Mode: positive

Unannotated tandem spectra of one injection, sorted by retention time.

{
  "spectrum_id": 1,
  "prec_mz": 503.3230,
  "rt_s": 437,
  "mz": [457.1285,503.3250,443.1505,391.1145,376.0712,459.1143,417.0947,145.0673,350.0883,458.1279,485.1564,375.0852,392.0975,393.1032],
  "y": [1000,890,518,426,390,357,347,327,255,233,214,195,190,172]
}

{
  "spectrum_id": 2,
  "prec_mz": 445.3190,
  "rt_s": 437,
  "mz": [119.0894,145.1055,105.0731,131.0901,93.0733,95.0881,91.0582,157.1040,143.0900,133.1057,183.1229,155.0905,195.1241,185.1373],
  "y": [1000,939,826,778,754,703,685,652,622,548,514,496,441,423]
}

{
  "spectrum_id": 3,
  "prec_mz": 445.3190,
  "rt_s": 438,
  "mz": [145.1061,105.0730,91.0576,133.1056,131.0885,93.0734,155.0907,143.0905,119.0900,157.1053,95.0886,159.1213,183.1211,107.0903],
  "y": [1000,767,760,641,614,538,535,511,477,468,464,446,408,397]
}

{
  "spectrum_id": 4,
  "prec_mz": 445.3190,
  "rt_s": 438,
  "mz": [145.1050,105.0731,91.0573,143.0891,119.0881,93.0731,131.0890,107.0901,133.1052,157.1071,183.1210,155.0882,171.1221,195.1220],
  "y": [1000,996,681,646,644,561,527,454,432,399,396,361,351,350]
}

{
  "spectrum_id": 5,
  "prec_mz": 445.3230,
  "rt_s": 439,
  "mz": [145.1051,105.0747,91.0567,93.0739,183.1230,119.0905,131.0898,143.0905,195.1225,171.1214,107.0876,95.0869,197.1360,157.1063],
  "y": [1000,981,874,699,638,583,533,500,475,474,471,458,457,450]
}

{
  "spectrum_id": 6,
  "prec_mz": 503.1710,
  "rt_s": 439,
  "mz": [457.1301,443.1509,375.0842,392.1003,350.0871,458.1306,169.1094,391.1116,376.0968,417.0980,444.1417,459.1268,376.0583,485.1537],
  "y": [1000,540,337,315,311,271,193,181,179,171,166,152,133,119]
}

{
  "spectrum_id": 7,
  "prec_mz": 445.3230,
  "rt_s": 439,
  "mz": [93.0738,105.0736,131.0905,91.0587,145.1053,157.1059,119.0894,133.1058,195.1199,159.1213,143.0905,107.0906,171.1204,95.0882],
  "y": [1000,968,923,864,839,810,779,645,630,610,594,590,521,486]
}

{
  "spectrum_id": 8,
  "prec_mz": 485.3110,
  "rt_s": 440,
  "mz": [84.0497,192.1432,102.0597,122.0586,376.0785,363.2025,106.0718,266.2208,218.1687,132.0919,159.1228,348.0402,390.0956,291.9853],
  "y": [1000,819,564,274,252,212,192,184,165,146,140,140,140,131]
}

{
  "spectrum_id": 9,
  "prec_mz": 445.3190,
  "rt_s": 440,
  "mz": [105.0744,145.1056,93.0737,143.0906,91.0579,131.0891,119.0878,157.1059,95.0891,185.1361,155.0928,107.0895,133.1060,169.1065],
  "y": [1000,984,921,668,659,653,584,507,497,496,489,433,424,409]
}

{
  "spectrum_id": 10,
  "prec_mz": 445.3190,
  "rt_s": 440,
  "mz": [105.0740,145.1046,93.0733,91.0588,131.0909,133.1051,143.0895,183.1220,171.1228,117.0729,157.1050,155.0920,195.1222,169.1044],
  "y": [1000,874,566,503,494,473,449,438,429,427,406,406,394,387]
}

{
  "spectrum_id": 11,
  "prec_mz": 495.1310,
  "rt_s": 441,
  "mz": [390.0855,305.9918,292.9815,391.0887,293.9869,392.0826,334.0198,320.0041,348.0390,252.9626,291.9758,250.9459,306.9932,251.9553],
  "y": [1000,272,249,158,122,110,98,87,77,71,57,46,39,34]
}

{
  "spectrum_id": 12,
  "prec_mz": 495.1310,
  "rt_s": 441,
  "mz": [390.0855,305.9907,292.9811,391.0886,293.9860,334.0214,392.0830,348.0347,320.0067,291.9741,252.9624,306.9946,250.9461,294.9843],
  "y": [1000,318,272,206,143,128,124,83,82,80,59,40,37,35]
}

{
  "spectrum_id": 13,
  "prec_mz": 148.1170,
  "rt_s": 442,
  "mz": [132.0856,117.0612,118.0690,91.0574,106.0695,133.0906,146.0933,120.0853,90.0472,94.0689,115.0577,119.0775,92.0587,98.9642],
  "y": [1000,794,620,447,315,244,175,158,154,136,136,132,125,118]
}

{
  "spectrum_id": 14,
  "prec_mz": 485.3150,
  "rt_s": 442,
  "mz": [340.2090,192.1509,224.9424,84.0490,485.3123,102.0597,306.9801,318.3243,208.9904,294.1561,192.1346,174.1328,321.0835,426.1613],
  "y": [1000,858,842,827,590,496,480,394,386,362,362,339,339,339]
}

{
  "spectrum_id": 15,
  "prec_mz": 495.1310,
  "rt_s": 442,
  "mz": [390.0854,305.9904,292.9814,391.0884,293.9878,392.0836,334.0217,348.0357,291.9746,320.0056,252.9596,306.9959,251.9554,294.9796],
  "y": [1000,291,260,242,118,111,105,96,95,81,70,44,42,32]
}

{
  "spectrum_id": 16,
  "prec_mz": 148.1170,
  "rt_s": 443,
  "mz": [132.0858,117.0611,118.0701,91.0593,130.0693,133.0867,120.0835,106.0671,80.0569,79.0578,133.0975,148.1166,119.0724,77.0394],
  "y": [1000,605,413,313,281,147,138,100,98,95,82,77,76,69]
}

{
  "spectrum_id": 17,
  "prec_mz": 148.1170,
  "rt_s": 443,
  "mz": [132.0843,118.0689,117.0615,91.0582,106.0694,89.0400,69.9968,77.0407,130.0688,133.0883,79.0570,105.0746,148.1181,131.0788],
  "y": [1000,948,859,635,538,353,288,212,203,159,153,123,115,109]
}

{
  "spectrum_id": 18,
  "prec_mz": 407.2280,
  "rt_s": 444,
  "mz": [407.2301,390.0830,217.1319,305.9924,292.9922,93.0711,293.9958,186.1312,213.0904,237.1541,278.1676,293.9779,207.9847,248.0355],
  "y": [1000,187,128,119,116,76,76,72,69,69,67,66,64,61]
}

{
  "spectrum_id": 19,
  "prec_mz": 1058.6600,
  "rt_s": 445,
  "mz": [1058.6554,814.4672,707.4465,945.5664,742.4911,594.3593,946.5797,815.4885,708.4471,671.4488,818.5034,832.4832,463.2679,931.5839],
  "y": [1000,119,92,68,50,45,27,27,21,20,18,16,15,14]
}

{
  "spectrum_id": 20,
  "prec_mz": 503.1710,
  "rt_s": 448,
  "mz": [457.1305,503.1704,443.1495,391.1183,350.0900,375.0823,485.1605,392.1081,458.1289,459.1324,445.1331,374.0900,417.0955,376.1002],
  "y": [1000,338,279,271,256,253,191,166,164,134,117,91,89,89]
}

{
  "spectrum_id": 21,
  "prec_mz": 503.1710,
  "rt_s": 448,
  "mz": [457.1290,503.1709,391.1162,350.0899,458.1332,375.0857,443.1491,485.1621,374.0893,392.1061,376.0774,459.1287,417.0966,393.1090],
  "y": [1000,375,309,298,250,237,197,182,172,154,138,110,110,98]
}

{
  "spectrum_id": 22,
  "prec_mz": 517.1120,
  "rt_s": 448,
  "mz": [430.0795,86.1007,431.0823,192.1440,455.1125,432.0792,193.1544,84.0478,121.1030,174.1311,225.1899,236.1359,121.0955,386.0783],
  "y": [1000,265,220,213,127,96,90,90,55,50,50,49,48,45]
}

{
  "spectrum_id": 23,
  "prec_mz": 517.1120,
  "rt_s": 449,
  "mz": [430.0794,192.1426,431.0824,86.0998,455.1075,199.1873,432.0713,201.1287,386.0822,346.0638,121.0901,84.0482,174.1361,227.1792],
  "y": [1000,290,255,218,186,133,115,107,99,93,87,75,66,62]
}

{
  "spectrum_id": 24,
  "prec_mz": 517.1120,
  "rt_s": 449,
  "mz": [430.0799,86.0999,431.0794,199.1874,455.1143,84.0475,192.1441,201.1297,432.0808,346.0662,102.0583,134.0989,456.1086,227.1852],
  "y": [1000,266,232,134,122,109,106,102,89,58,52,51,44,37]
}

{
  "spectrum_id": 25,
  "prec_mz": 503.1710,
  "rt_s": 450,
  "mz": [457.1282,503.1702,391.1166,350.0901,443.1467,458.1392,375.0848,485.1652,376.0767,417.1020,351.0968,374.0869,459.1262,392.0990],
  "y": [1000,355,241,232,221,204,173,154,153,130,106,101,93,89]
}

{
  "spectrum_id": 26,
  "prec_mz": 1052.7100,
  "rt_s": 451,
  "mz": [495.0496,497.0494,527.0408,368.2519,529.0380,470.0253,227.1816,539.0426,557.0521,496.0548,441.2792,350.2388,328.1945,199.1861],
  "y": [1000,740,511,450,441,395,369,312,308,263,259,248,248,243]
}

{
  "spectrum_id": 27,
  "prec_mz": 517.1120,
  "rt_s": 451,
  "mz": [430.0771,86.0998,201.1298,431.0819,84.0480,199.1881,455.1125,227.1820,432.0757,192.1442,352.2176,229.1238,223.1705,102.0591],
  "y": [1000,666,265,230,210,202,162,152,151,118,101,78,77,72]
}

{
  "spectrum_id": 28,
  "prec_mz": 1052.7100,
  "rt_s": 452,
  "mz": [495.0506,497.0497,527.0414,368.2518,470.0210,529.0399,557.0517,227.1815,441.2798,496.0535,539.0427,481.3383,199.1857,559.0511],
  "y": [1000,755,545,504,413,409,396,332,305,302,293,274,270,262]
}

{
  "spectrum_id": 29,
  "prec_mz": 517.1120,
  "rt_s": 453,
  "mz": [430.0795,86.1002,192.1461,201.1308,199.1861,84.0492,455.1131,431.0802,432.0727,352.2176,155.1465,102.0614,185.1732,223.1761],
  "y": [1000,812,359,278,265,254,182,175,162,139,135,105,99,96]
}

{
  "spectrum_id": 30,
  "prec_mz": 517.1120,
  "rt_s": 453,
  "mz": [430.0784,86.1003,201.1292,192.1430,199.1882,84.0483,352.2199,431.0862,155.1484,432.0752,95.0901,102.0601,227.1971,132.1046],
  "y": [1000,859,328,264,212,159,139,118,111,102,83,83,82,66]
}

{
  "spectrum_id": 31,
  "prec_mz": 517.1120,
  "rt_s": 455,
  "mz": [86.0993,430.0788,84.0481,199.1900,192.1427,201.1313,431.0850,185.1698,432.0738,102.0583,455.1098,155.1434,201.1164,245.1955],
  "y": [1000,798,300,247,231,199,187,181,174,170,144,112,102,93]
}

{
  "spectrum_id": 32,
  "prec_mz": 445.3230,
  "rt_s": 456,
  "mz": [105.0741,145.1051,93.0731,119.0900,91.0587,117.0726,131.0913,159.1223,171.1209,143.0900,107.0900,195.1214,133.1048,169.1058],
  "y": [1000,783,733,476,465,459,426,394,384,372,348,340,324,292]
}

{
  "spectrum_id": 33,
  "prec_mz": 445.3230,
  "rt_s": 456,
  "mz": [105.0732,145.1061,131.0896,91.0581,119.0888,93.0728,169.1048,143.0897,95.0892,181.1065,195.1220,157.1064,129.0736,133.1041],
  "y": [1000,729,588,563,551,476,473,442,441,438,430,421,405,399]
}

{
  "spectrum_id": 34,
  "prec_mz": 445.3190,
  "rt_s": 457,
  "mz": [145.1068,105.0738,93.0732,143.0897,183.1220,91.0587,157.1069,131.0902,185.1395,107.0893,159.1209,171.1217,119.0902,129.0743],
  "y": [1000,787,732,624,518,517,458,450,443,423,398,393,379,356]
}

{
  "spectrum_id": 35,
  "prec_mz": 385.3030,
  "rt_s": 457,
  "mz": [385.3042,91.0490,91.0558,84.0501,182.0574,159.1020,228.1464,138.0920,126.0059,154.0398,168.0464,149.1206,130.0540,321.2101],
  "y": [1000,122,100,86,77,69,68,66,63,60,60,59,58,58]
}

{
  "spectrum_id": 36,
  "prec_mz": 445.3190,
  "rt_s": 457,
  "mz": [105.0729,145.1059,131.0906,133.1046,157.1065,93.0738,183.1205,143.0898,91.0579,119.0895,185.1392,171.1219,121.1063,107.0892],
  "y": [1000,944,810,642,598,578,563,554,528,510,480,455,446,445]
}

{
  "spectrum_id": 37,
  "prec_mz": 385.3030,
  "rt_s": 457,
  "mz": [140.0197,141.0736,146.1103,84.0471,289.8526,160.1166,67.0620,145.0994,91.0602,221.1232,197.0957,202.1566,198.9962,287.1902],
  "y": [1000,676,601,581,554,486,466,459,331,324,297,297,264,264]
}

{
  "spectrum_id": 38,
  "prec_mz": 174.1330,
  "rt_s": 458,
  "mz": [158.1026,143.0760,115.0583,144.0844,142.0700,131.0768,129.0751,145.0935,118.0712,103.0579,160.1143,91.0603,146.0997,120.0837],
  "y": [1000,491,441,425,374,340,310,250,207,203,177,173,125,119]
}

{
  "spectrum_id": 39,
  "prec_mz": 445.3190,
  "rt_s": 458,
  "mz": [105.0736,145.1050,91.0580,143.0896,133.1045,119.0903,93.0738,159.1223,169.1053,183.1219,131.0893,197.1375,107.0889,171.1203],
  "y": [1000,885,708,702,562,537,526,471,469,458,412,398,374,342]
}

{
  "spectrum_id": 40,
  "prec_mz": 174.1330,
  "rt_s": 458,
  "mz": [158.1009,159.1077,144.0867,103.0588,143.0805,160.1101,91.0558,130.0714,108.0853,146.1017,117.0595,145.0938,157.0966,94.0662],
  "y": [1000,574,386,283,251,251,250,249,232,199,187,156,152,120]
}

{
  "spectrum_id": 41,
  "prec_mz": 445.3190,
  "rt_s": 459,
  "mz": [105.0732,145.1056,93.0737,131.0904,183.1207,119.0898,143.0903,91.0582,117.0742,185.1374,169.1065,157.1072,197.1399,133.1060],
  "y": [1000,790,673,604,551,526,517,517,468,450,437,409,393,374]
}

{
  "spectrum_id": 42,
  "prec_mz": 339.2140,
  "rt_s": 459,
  "mz": [159.1091,174.1329,158.1015,175.1305,91.0582,160.1117,146.1005,105.0744,144.0859,176.1465,120.0852,122.1006,129.0738,103.0582],
  "y": [1000,527,411,274,205,205,184,180,161,142,113,101,86,78]
}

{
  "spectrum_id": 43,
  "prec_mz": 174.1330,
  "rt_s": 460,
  "mz": [158.1017,144.0852,159.1047,115.0581,131.0748,146.0995,130.0696,160.1076,143.0777,117.0717,129.0708,145.0951,91.0560,150.0500],
  "y": [1000,374,323,242,225,212,207,175,136,124,120,100,99,92]
}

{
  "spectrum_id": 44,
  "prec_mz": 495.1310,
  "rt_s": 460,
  "mz": [390.0850,292.9814,305.9901,391.0898,334.0198,291.9733,293.9860,392.0848,348.0363,252.9592,320.0066,335.0222,294.9817,307.9837],
  "y": [1000,200,173,157,151,100,99,89,87,65,54,44,39,38]
}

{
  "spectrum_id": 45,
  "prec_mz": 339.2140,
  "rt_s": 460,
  "mz": [159.1091,174.1327,158.1014,175.1300,91.0578,144.0858,105.0739,146.1006,160.1121,176.1472,120.0849,122.1001,103.0582,142.0816],
  "y": [1000,492,433,260,195,180,174,167,145,137,101,92,85,70]
}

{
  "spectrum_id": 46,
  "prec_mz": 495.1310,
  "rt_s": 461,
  "mz": [390.0857,292.9814,305.9884,391.0881,334.0234,392.0822,293.9886,348.0389,291.9758,252.9634,320.0080,294.9839,251.9532,307.9886],
  "y": [1000,231,211,186,151,112,111,105,76,65,51,47,47,37]
}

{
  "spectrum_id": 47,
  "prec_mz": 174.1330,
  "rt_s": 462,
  "mz": [158.1014,143.0788,159.1074,131.0771,160.1166,130.0697,146.0982,144.0827,117.0596,157.0929,145.0825,145.0923,171.1175,150.0449],
  "y": [1000,331,290,180,176,170,165,135,82,81,67,65,65,64]
}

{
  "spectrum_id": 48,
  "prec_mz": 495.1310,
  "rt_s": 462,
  "mz": [390.0845,292.9822,391.0901,305.9904,334.0201,392.0850,291.9735,348.0380,293.9900,320.0006,252.9630,294.9836,250.9468,306.9921],
  "y": [1000,199,170,168,155,120,85,84,77,68,50,46,36,31]
}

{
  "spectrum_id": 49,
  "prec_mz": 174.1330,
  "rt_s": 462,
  "mz": [158.1004,144.0881,120.0843,132.0876,159.1109,79.0570,159.0975,121.0949,115.0581,146.1041,143.0795,91.0590,160.0915,145.0894],
  "y": [1000,462,299,276,269,247,235,213,179,156,146,140,135,129]
}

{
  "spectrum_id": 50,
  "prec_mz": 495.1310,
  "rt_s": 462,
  "mz": [390.0848,292.9814,305.9897,391.0859,334.0227,293.9854,348.0364,392.0776,252.9626,291.9734,320.0027,294.9835,251.9563,306.9940],
  "y": [1000,235,207,185,177,120,118,102,98,82,69,46,40,39]
}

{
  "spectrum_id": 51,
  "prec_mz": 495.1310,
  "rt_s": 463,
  "mz": [390.0859,292.9814,305.9909,391.0869,334.0208,392.0839,293.9901,348.0355,291.9721,252.9616,320.0085,169.9769,306.9925,250.9458],
  "y": [1000,255,218,169,155,135,113,90,77,65,61,52,49,38]
}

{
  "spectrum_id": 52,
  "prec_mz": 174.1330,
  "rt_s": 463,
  "mz": [158.1006,144.0824,146.1015,159.1082,130.0654,140.9446,131.0778,91.0560,143.0712,115.0580,117.0622,97.0166,94.0675,92.0548],
  "y": [1000,452,284,220,207,200,173,160,158,127,123,110,108,96]
}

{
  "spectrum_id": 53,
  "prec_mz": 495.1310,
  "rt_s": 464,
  "mz": [390.0854,292.9810,391.0890,305.9919,392.0844,293.9868,334.0216,252.9578,348.0357,291.9713,320.0063,306.9912,294.9798,336.0185],
  "y": [1000,291,196,180,166,154,150,125,121,65,62,53,43,40]
}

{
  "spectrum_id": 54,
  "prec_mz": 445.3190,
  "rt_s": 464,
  "mz": [145.1064,105.0739,91.0576,93.0730,107.0902,119.0883,133.1047,131.0908,195.1216,183.1241,95.0889,157.1050,155.0914,143.0905],
  "y": [1000,914,876,860,668,621,588,572,545,537,500,481,475,457]
}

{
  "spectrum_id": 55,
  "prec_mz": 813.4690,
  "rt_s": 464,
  "mz": [190.1290,148.1170,226.1243,115.0897,136.0800,176.1134,193.1377,102.0593,218.1276,268.2722,70.0687,86.1006,84.0461,286.1613],
  "y": [1000,499,404,239,200,198,176,155,151,123,116,106,105,91]
}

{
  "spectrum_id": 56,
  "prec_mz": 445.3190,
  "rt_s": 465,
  "mz": [145.1052,93.0735,91.0583,105.0734,133.1050,143.0904,131.0886,119.0892,183.1215,157.1045,185.1382,169.1055,181.1065,107.0891],
  "y": [1000,936,909,799,798,654,646,621,608,585,519,511,469,440]
}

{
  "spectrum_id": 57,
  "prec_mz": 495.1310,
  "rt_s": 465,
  "mz": [390.0860,292.9822,305.9890,391.0842,392.0825,293.9828,348.0382,334.0180,320.0057,291.9723,252.9607,251.9524,306.9998,294.9818],
  "y": [1000,232,229,225,176,145,138,130,120,89,56,54,41,34]
}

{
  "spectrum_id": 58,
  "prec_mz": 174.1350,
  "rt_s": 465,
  "mz": [158.1013,159.1058,146.1006,78.9882,159.0925,105.0716,115.0602,91.0580,120.0868,130.0741,145.0835,140.9438,145.0925,131.0798],
  "y": [1000,660,374,365,307,229,227,222,185,144,140,115,112,112]
}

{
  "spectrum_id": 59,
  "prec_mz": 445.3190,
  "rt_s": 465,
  "mz": [145.1065,105.0738,91.0586,131.0900,169.1060,143.0897,183.1222,119.0890,95.0897,159.1209,129.0740,157.1049,195.1210,171.1214],
  "y": [1000,960,772,740,731,645,606,599,586,576,523,493,487,486]
}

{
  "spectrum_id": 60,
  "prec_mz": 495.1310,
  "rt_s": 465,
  "mz": [390.0838,305.9893,292.9820,334.0238,391.0848,291.9726,392.0804,293.9856,348.0414,320.0003,252.9611,251.9535,192.1465,250.9386],
  "y": [1000,237,179,126,120,86,82,70,69,69,62,54,53,48]
}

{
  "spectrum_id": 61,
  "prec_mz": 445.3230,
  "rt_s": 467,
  "mz": [145.1063,93.0739,105.0739,91.0579,143.0896,131.0889,133.1046,95.0897,169.1049,157.1050,119.0893,107.0880,195.1223,171.1209],
  "y": [1000,843,817,751,660,608,541,517,501,483,457,444,444,421]
}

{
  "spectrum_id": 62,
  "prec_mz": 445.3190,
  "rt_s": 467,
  "mz": [145.1049,105.0735,143.0898,131.0903,93.0739,91.0584,119.0906,107.0892,117.0739,159.1216,133.1050,195.1230,169.1047,374.0875],
  "y": [1000,989,832,773,771,743,688,601,572,558,547,521,519,512]
}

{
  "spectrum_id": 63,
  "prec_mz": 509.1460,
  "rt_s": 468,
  "mz": [390.0856,305.9906,391.0872,292.9800,392.0846,293.9865,334.0184,348.0346,291.9766,320.0034,252.9612,306.9930,307.9876,349.0420],
  "y": [1000,190,148,128,104,89,76,71,60,57,51,37,35,33]
}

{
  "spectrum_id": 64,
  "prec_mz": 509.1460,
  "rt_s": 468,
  "mz": [390.0849,305.9889,292.9821,391.0882,392.0831,293.9862,334.0241,348.0394,291.9747,320.0050,445.1318,252.9602,251.9565,306.9880],
  "y": [1000,266,169,167,127,100,88,75,73,65,49,39,37,33]
}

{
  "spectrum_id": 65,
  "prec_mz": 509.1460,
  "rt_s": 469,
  "mz": [390.0857,391.0869,305.9907,292.9816,334.0211,392.0837,293.9891,291.9745,320.0081,348.0379,294.9814,445.1283,252.9592,408.0964],
  "y": [1000,219,210,189,119,109,83,72,70,69,48,42,40,31]
}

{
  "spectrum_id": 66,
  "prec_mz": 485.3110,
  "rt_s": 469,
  "mz": [133.1077,105.0704,91.0605,485.3162,377.0716,338.2256,157.0667,203.1024,181.1114,184.0156,306.1178,134.1052,249.1641,160.0894],
  "y": [1000,375,343,232,153,139,136,131,129,127,127,124,122,117]
}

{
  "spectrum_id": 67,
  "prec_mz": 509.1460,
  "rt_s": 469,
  "mz": [390.0855,391.0876,305.9908,292.9814,392.0817,334.0231,293.9867,291.9727,320.0048,348.0367,445.1320,252.9633,306.9961,393.0802],
  "y": [1000,209,194,181,140,107,98,91,76,66,55,45,38,24]
}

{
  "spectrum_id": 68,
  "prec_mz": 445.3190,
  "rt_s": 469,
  "mz": [105.0744,91.0589,145.1063,93.0741,169.1057,131.0900,133.1067,107.0887,119.0906,183.1226,195.1224,143.0902,147.1199,157.1065],
  "y": [1000,792,682,657,605,595,571,544,542,518,507,475,471,436]
}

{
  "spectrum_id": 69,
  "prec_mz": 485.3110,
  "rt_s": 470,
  "mz": [133.1068,105.0751,91.0585,171.9938,215.0435,413.1877,134.1006,296.1783,373.2504,192.1403,426.0694,240.9788,376.0800,130.0726],
  "y": [1000,244,200,129,127,127,119,109,99,97,97,96,96,91]
}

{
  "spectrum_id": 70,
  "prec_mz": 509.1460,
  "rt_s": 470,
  "mz": [390.0854,391.0880,305.9907,292.9804,334.0210,392.0826,293.9868,348.0345,320.0055,291.9735,252.9628,445.1255,294.9832,251.9539],
  "y": [1000,203,188,155,125,109,91,80,60,53,52,49,31,30]
}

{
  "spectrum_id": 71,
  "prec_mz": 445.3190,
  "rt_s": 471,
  "mz": [105.0736,145.1055,119.0902,91.0580,131.0887,107.0899,93.0732,183.1219,157.1049,143.0891,133.1052,155.0891,171.1212,159.1209],
  "y": [1000,922,658,641,564,536,500,440,420,418,410,409,388,346]
}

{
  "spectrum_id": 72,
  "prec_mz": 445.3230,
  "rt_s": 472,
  "mz": [145.1068,105.0743,131.0900,119.0893,93.0731,143.0887,183.1203,133.1044,91.0581,107.0902,171.1226,157.1048,195.1241,185.1393],
  "y": [1000,986,728,714,699,684,657,577,565,489,438,425,403,375]
}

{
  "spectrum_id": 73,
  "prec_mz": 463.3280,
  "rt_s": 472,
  "mz": [119.0887,105.0756,91.0566,145.1075,159.1211,131.0899,93.0732,107.0893,157.1051,171.1217,197.1382,183.1193,211.1539,185.1402],
  "y": [1000,964,878,843,843,795,789,683,679,670,616,606,595,507]
}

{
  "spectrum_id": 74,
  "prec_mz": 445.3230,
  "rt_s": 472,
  "mz": [105.0728,93.0730,145.1056,119.0890,131.0903,133.1048,117.0736,171.1210,159.1237,143.0895,129.0747,197.1384,91.0585,157.1062],
  "y": [1000,896,865,725,558,541,523,510,460,459,455,454,438,416]
}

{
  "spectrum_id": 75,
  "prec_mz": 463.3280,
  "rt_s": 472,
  "mz": [105.0728,145.1058,119.0911,131.0878,91.0577,133.1051,157.1059,93.0739,95.0898,107.0905,159.1223,147.1174,143.0899,171.1227],
  "y": [1000,917,894,880,673,667,667,615,600,582,578,557,553,532]
}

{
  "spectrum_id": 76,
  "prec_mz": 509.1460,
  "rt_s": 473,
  "mz": [390.0839,391.0862,305.9891,292.9806,334.0199,392.0805,348.0358,293.9865,291.9737,252.9622,320.0041,445.1267,306.9912,294.9826],
  "y": [1000,237,235,234,162,136,101,97,74,59,54,48,33,27]
}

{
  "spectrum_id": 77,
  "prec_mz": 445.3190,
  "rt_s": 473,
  "mz": [105.0728,143.0887,93.0736,145.1061,91.0581,131.0888,157.1062,133.1060,169.1052,119.0897,223.1533,107.0895,183.1214,171.1217],
  "y": [1000,941,824,774,716,614,599,575,552,542,477,465,458,417]
}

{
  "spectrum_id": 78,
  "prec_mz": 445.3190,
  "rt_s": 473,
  "mz": [105.0734,145.1049,93.0746,131.0892,157.1050,119.0894,143.0903,91.0572,159.1219,171.1217,133.1052,183.1242,169.1047,155.0900],
  "y": [1000,856,708,677,667,647,632,609,538,537,524,524,461,414]
}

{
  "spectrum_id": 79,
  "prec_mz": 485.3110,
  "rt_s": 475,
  "mz": [133.1056,91.0563,105.0736,426.0825,180.0794,305.9792,119.0883,170.0782,237.1533,95.0510,427.0825,250.1762,124.0883,408.0228],
  "y": [1000,660,542,453,232,197,127,124,120,110,110,106,101,92]
}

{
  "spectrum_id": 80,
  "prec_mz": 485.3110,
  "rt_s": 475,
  "mz": [133.1064,105.0747,70.0690,136.0965,91.0557,443.9568,92.0608,317.0060,147.0867,426.0836,349.8440,103.0570,376.0637,304.0268],
  "y": [1000,365,238,228,227,182,181,179,152,142,141,133,133,124]
}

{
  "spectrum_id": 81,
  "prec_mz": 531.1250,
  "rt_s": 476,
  "mz": [430.0798,469.1264,431.0808,432.0709,470.1275,471.1278,133.1067,314.8044,346.0799,306.1614,125.0640,209.1393,406.1017,262.1546],
  "y": [1000,529,271,177,156,111,51,46,45,38,32,28,28,27]
}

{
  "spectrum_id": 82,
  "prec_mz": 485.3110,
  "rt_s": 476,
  "mz": [133.1055,91.0592,105.0755,94.9514,378.2578,143.0852,134.1105,367.1059,103.0584,93.0683,429.0697,237.1629,80.0559,441.3335],
  "y": [1000,399,147,87,86,83,83,75,49,42,42,41,39,38]
}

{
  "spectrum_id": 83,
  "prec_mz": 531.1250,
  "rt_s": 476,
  "mz": [430.0780,469.1256,431.0858,470.1292,487.0990,432.0723,471.1193,386.0804,270.8075,446.6925,390.0900,133.1061,206.1607,353.2520],
  "y": [1000,433,190,181,121,116,85,82,62,59,58,57,50,47]
}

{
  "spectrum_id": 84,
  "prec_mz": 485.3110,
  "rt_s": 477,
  "mz": [133.1054,91.0581,105.0729,147.0874,134.1099,367.1050,104.0640,140.0550,95.0910,248.1722,123.0853,169.9800,426.1004,216.9335],
  "y": [1000,343,220,78,51,39,32,32,31,30,26,24,23,22]
}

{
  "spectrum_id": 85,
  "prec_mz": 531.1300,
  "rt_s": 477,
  "mz": [430.0804,469.1262,432.0702,470.1324,137.0707,471.1296,149.0996,133.1053,431.0753,105.0695,134.1699,346.0741,285.1558,109.0643],
  "y": [1000,359,192,138,132,108,105,94,82,76,69,63,60,56]
}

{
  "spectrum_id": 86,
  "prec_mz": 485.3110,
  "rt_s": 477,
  "mz": [133.1050,91.0582,105.0732,147.0857,93.0700,103.0563,134.1039,131.0841,153.0962,127.0817,184.0059,379.1104,292.9808,390.1006],
  "y": [1000,338,156,100,38,36,35,33,32,32,29,28,27,27]
}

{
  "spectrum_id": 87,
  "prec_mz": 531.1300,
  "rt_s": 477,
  "mz": [430.0824,469.1260,133.1041,431.0806,137.0721,386.1017,471.1295,432.0772,105.0770,348.0573,470.1291,346.0668,433.1687,134.1010],
  "y": [1000,849,357,135,132,131,125,123,123,91,89,82,72,70]
}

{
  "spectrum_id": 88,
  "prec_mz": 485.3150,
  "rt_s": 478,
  "mz": [133.1064,91.0576,147.0863,105.0752,93.0706,81.0753,336.0572,134.1075,236.1152,390.0789,185.1342,92.0641,131.0880,104.0661],
  "y": [1000,529,289,279,162,105,98,82,69,62,58,49,43,39]
}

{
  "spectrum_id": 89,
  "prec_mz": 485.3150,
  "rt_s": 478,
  "mz": [133.1056,91.0581,105.0734,192.1483,134.1093,117.0651,147.0897,95.0946,92.0617,119.0905,148.0900,93.0731,386.3482,257.1544],
  "y": [1000,362,337,69,45,42,41,41,38,37,37,34,34,33]
}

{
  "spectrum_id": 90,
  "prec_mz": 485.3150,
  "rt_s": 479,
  "mz": [133.1037,91.0573,105.0745,134.1123,147.0844,117.0749,118.0677,376.0774,131.0902,192.1482,274.8487,415.1689,103.0575,417.1302],
  "y": [1000,439,274,137,87,80,67,64,59,55,45,44,43,40]
}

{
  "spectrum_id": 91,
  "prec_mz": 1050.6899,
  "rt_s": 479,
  "mz": [366.2360,479.3215,227.1810,328.1932,592.4110,338.2361,199.1872,441.2802,229.1246,685.4659,461.3086,86.1002,245.1931,480.3205],
  "y": [1000,517,436,303,286,273,247,244,211,209,170,166,161,156]
}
